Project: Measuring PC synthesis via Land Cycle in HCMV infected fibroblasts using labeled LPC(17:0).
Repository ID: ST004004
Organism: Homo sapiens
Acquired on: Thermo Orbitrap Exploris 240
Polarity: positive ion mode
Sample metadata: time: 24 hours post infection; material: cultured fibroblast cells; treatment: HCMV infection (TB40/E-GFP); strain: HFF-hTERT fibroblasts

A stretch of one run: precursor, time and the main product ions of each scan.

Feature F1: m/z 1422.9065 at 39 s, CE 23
149.8418=94
186.8009=87
199.8013=91
238.1372=93
239.8041=81
327.0731=93
1022.5399=99
1226.2307=100

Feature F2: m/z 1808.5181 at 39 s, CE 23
308.3003=81
573.8602=85
900.6690=100
904.0016=91

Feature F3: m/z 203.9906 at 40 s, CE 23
100.0025=12
137.9455=14
185.0714=14
203.9907=100

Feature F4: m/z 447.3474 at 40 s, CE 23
117.9260=91
120.0159=91
136.0773=93
294.3633=91
425.2869=85
429.1454=100

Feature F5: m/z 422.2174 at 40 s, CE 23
59.9807=90
123.1489=100
154.8047=93
319.9707=96

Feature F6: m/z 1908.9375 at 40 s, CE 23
153.3785=79
159.6594=70
245.8874=94
296.6963=84
297.7971=83
644.8136=83
1089.1946=83
1455.7994=86
1686.0938=100

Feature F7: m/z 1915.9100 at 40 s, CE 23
186.5569=96
218.0236=85
223.1571=98
300.9855=90
338.0261=81
385.1870=96
466.6587=93
589.3177=92
866.6282=93
958.8945=95
1148.5107=97
1289.2318=98
1722.7374=100

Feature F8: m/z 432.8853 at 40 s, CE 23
52.6529=81
64.8564=79
65.8000=86
69.2487=76
76.8818=75
81.9383=89
116.8189=83
126.1794=91
167.1915=100
248.5228=84
333.6178=87
372.4704=95

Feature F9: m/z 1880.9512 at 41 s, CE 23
153.7784=79
240.9973=79
261.2680=85
331.5457=82
366.1426=71
453.9601=85
553.8802=72
829.4998=73
1026.6169=73
1190.9688=100
1250.7263=98

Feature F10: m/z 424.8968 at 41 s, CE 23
52.9772=91
58.0033=84
102.9941=100
188.7952=86
197.0543=97

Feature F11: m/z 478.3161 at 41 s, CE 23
55.0746=90
59.0837=90
60.0746=79
161.9459=97
265.3075=89
446.2567=100

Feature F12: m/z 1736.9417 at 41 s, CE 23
180.6862=79
217.6701=95
268.3033=79
352.5564=85
461.0528=80
923.1273=97
1111.9281=98
1207.4180=100

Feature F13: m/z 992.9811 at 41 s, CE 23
107.9667=100
116.0532=66
125.1646=66
129.8726=67
216.0101=67
218.7557=66
368.0127=63
450.7138=68
643.5062=71
883.2668=70

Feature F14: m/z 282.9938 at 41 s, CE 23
57.0129=87
145.1431=89
148.1136=89
162.1453=96
171.1631=99
262.1506=100

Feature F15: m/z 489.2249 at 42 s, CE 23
164.1772=8
177.2043=8
182.1266=8
230.2037=9
299.7545=9
326.7740=9
380.1117=8
431.3790=9
485.6674=10
489.2262=100

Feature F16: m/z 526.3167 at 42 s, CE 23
70.9946=50
188.1023=52
202.0898=100
346.3157=49
431.1479=57
495.0673=54

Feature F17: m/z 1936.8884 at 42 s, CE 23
228.7767=81
305.6780=83
319.6169=69
529.5222=78
563.3308=96
821.6761=86
922.0170=100
1086.9598=84
1527.4708=97

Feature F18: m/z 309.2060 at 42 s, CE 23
55.0044=93
77.0077=84
84.8656=89
161.1004=100

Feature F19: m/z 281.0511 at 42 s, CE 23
69.9164=47
90.0560=44
112.9922=44
144.1643=47
281.0507=100

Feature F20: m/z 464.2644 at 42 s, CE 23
63.4431=80
63.4537=100
67.2039=95
139.8850=93
142.9685=77
269.3852=86

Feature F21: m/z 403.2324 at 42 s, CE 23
119.1574=82
122.8311=79
205.0241=100
280.9839=77
358.1570=75

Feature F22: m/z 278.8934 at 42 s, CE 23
74.9218=96
88.0974=90
124.8371=100

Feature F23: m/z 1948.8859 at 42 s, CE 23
477.7859=72
887.1450=100
1920.5848=97

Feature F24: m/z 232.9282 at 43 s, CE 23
88.9782=78
134.9562=72
202.0656=100

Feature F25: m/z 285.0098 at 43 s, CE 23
89.0008=82
118.0108=91
189.7973=100
231.1351=87
256.1472=79

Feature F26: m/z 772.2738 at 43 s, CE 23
151.1912=100
170.0897=99
222.7949=86
243.0408=98
297.9081=93
362.7045=91

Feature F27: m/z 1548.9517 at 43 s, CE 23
246.9796=83
464.5039=100
841.1942=86
976.8083=87

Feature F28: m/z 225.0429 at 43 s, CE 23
224.9784=36
225.0429=84
225.0596=42
225.1489=33
225.1964=100

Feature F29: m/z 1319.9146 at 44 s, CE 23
153.1238=94
199.2069=79
223.0652=81
277.8820=86
346.1346=76
392.6628=87
426.1683=76
534.8964=97
557.7825=85
597.3959=81
681.1875=100
1116.5452=86

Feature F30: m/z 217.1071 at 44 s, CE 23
53.9439=15
87.0999=18
94.8754=17
147.0331=17
155.0703=21
217.1066=100

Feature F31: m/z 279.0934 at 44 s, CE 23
91.9689=23
102.9841=20
168.9521=21
279.0936=100

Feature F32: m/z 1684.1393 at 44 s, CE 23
157.9080=54
162.8781=53
173.3481=62
193.0302=57
202.0887=100
207.4381=53
216.0633=61
232.1756=57
290.1988=53
446.0623=58
527.7770=62
1081.5583=62
1216.7485=64
1666.8435=84

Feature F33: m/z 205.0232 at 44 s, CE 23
70.9364=9
88.9782=19
162.8605=9
205.0232=100

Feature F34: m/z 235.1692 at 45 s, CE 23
71.0339=1
235.1692=100

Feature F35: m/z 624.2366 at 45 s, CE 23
135.0254=91
196.0718=100
276.0961=90
287.7602=87
502.1617=92

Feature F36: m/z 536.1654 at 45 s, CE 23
180.0024=19
281.0518=20
299.0613=100
311.0107=20
396.0703=19
415.0345=26
421.6720=19

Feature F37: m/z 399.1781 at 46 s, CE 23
55.7576=2
64.8446=3
65.2628=4
65.5649=3
69.8121=3
79.6757=3
80.2201=3
94.7805=3
101.8262=3
241.9523=3
336.9675=4
399.1777=100

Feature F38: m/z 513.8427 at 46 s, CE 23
74.1073=100
244.7555=87
302.3250=83
321.1980=94

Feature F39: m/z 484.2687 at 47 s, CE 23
52.0291=54
71.9307=53
91.0764=60
200.7878=55
484.2746=100

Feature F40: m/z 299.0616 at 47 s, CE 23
57.0576=70
58.9738=65
109.9838=63
143.0109=68
150.0985=68
225.1270=100

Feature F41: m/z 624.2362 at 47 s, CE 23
87.9376=80
242.9977=78
320.3528=73
482.1549=91
494.3507=100
522.3435=88
600.5931=88

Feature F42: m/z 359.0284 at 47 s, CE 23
76.9367=85
88.9525=86
102.8965=82
203.1829=100
340.0132=89

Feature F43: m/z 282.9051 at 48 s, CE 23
56.0803=95
106.8549=100
115.0569=86
122.9782=90
219.2310=99
270.7193=95

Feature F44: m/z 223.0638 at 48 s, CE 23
58.8931=12
85.8639=18
138.0877=14
223.0635=100

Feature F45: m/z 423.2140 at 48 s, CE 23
60.8852=7
97.9020=8
155.1789=8
173.2069=9
392.1103=9
423.2138=100

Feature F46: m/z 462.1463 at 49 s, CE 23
58.0147=92
65.9278=94
84.9393=80
175.9955=100

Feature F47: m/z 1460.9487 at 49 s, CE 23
203.0712=74
281.8063=97
484.2949=67
608.3901=77
854.1080=87
1057.5790=86
1139.0598=71
1195.1317=100
1233.7804=84
1419.4276=74

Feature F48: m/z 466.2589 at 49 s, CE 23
69.9034=100
82.0871=87
101.9127=88
103.8695=99
219.0531=90
229.0006=82

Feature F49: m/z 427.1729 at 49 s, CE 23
68.9287=17
77.0757=17
190.8021=18
211.9479=22
419.8313=17
427.1736=100

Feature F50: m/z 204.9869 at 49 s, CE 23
88.9780=27
108.9798=13
204.9870=100

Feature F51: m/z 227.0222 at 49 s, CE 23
50.0599=86
94.1127=95
162.0809=87
177.2094=97
221.1082=100

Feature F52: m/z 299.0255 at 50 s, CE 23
50.0180=64
225.1273=100

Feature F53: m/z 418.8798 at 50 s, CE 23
52.3405=77
56.1088=76
56.8865=76
62.8541=70
68.2014=85
78.4767=72
84.6804=76
125.0036=99
125.0517=86
161.5959=100
179.3996=83
228.0391=77

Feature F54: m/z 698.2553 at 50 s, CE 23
203.0850=100
221.0842=28
239.0948=35
275.1606=17
295.1029=34
299.1902=17
369.1224=38
470.9420=16
548.1823=19
694.6220=17

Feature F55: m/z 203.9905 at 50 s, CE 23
51.0128=9
87.0839=10
88.9782=12
203.9906=100

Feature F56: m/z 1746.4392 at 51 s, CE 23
298.9184=77
309.0207=75
352.4919=78
353.1277=77
367.8484=76
610.8092=84
878.1820=78
1026.6975=87
1163.4667=100
1614.4152=96

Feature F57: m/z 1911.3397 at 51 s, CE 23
175.9238=71
250.6640=77
865.7294=100
1158.3152=74

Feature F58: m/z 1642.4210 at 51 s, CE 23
200.0329=85
209.8209=81
582.0660=100
871.4045=94

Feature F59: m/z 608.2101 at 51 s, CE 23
116.9262=100
142.0063=94
172.1866=90
471.7354=94

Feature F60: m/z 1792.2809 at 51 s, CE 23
163.5338=86
172.4083=88
611.7736=81
786.1760=100
1659.9082=98

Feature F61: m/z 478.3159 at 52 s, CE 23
165.9636=95
183.2101=100
190.8713=91
239.1992=94
277.0277=88

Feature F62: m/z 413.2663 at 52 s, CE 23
51.8837=21
67.2671=19
69.3092=19
75.2285=21
82.3978=27
85.1241=24
128.2825=23
413.2671=100

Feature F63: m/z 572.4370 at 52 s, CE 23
80.0634=74
133.0855=79
276.8779=76
280.9542=80
442.0846=76
487.2855=77
488.8622=100
554.7964=77

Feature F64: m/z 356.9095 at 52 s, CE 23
73.0467=100
115.0842=51
287.0086=86

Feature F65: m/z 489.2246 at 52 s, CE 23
95.0219=8
142.8248=8
163.1480=8
220.9592=9
489.2257=100

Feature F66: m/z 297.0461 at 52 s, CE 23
61.0619=43
225.8105=53
297.0484=100

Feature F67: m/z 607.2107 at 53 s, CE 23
85.8929=100
144.8300=82
169.0756=75
193.9314=73
218.0158=70
354.7199=74

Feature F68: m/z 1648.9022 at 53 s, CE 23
173.7241=94
179.8436=85
201.8206=86
239.3630=84
1289.8595=100

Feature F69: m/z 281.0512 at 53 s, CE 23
97.0278=61
281.0511=100

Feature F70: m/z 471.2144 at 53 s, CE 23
82.0902=18
348.0606=19
455.7537=18
471.2139=100

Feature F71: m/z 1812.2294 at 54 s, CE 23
156.7478=85
193.0391=88
199.4772=84
250.8861=89
251.5340=80
309.2518=74
469.1880=78
796.7282=88
842.7088=75
1116.9373=100
1225.1782=90

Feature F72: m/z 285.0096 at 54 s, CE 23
91.0580=95
254.1049=100

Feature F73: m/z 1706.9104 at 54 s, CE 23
152.6997=74
173.3742=71
200.9891=85
207.5763=81
211.4998=77
219.1502=85
483.3481=89
869.7081=100
1290.3538=89

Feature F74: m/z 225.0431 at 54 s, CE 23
85.8929=35
145.0069=28
218.8922=31
225.0430=100
